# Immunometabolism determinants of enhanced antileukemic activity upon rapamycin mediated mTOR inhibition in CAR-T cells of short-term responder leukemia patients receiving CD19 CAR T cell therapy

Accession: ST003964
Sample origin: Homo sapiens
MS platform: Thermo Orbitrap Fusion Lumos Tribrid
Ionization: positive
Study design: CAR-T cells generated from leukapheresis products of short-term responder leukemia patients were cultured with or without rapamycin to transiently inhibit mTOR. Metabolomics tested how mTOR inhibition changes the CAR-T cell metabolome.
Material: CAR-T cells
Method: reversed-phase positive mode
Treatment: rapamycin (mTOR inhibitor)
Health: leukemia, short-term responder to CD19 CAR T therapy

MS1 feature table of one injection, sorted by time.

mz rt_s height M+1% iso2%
242.9979 102 4.2e5 - -
134.0447 102 3.1e5 - -
307.0833 102 3.1e5 - -
128.9507 103 1.4e6 - -
170.9767 103 1.1e6 - -
349.0541 103 9.3e5 16 -
130.9664 103 7.6e5 - -
140.9871 103 6.2e5 - -
159.0138 103 4.8e5 - -
114.9713 103 4.1e5 - -
198.0372 103 3.8e5 - -
139.9633 103 3.7e5 - -
159.0276 103 3.2e5 - -
322.9643 103 3.2e5 - -
671.1486 103 2.9e5 - -
311.1271 104 8.2e5 - -
386.0469 104 5.1e5 - -
148.9769 104 3.1e5 - -
102.1278 104 1.2e6 - -
132.0363 104 3.2e5 - -
340.0024 105 1.6e6 9 -
130.0240 105 3.5e5 - -
151.0352 105 4.1e5 - -
219.0976 106 4.2e5 - -
348.9554 106 3.0e5 - -
241.0234 107 6.5e5 - -
194.1176 107 5.7e5 - -
223.9916 107 4.8e5 - -
295.0366 107 4.3e5 - -
281.0118 107 3.7e5 - -
295.0080 107 3.3e5 - -
296.9840 107 3.1e5 - -
183.1017 107 2.9e5 - -
322.1886 107 2.9e5 - -
160.0319 107 1.6e6 8 -
118.0862 107 1.5e6 - -
235.0154 107 1.3e6 - -
130.0245 107 1.2e6 9 -
449.0315 107 7.5e5 13 30
267.9814 107 3.1e5 - -
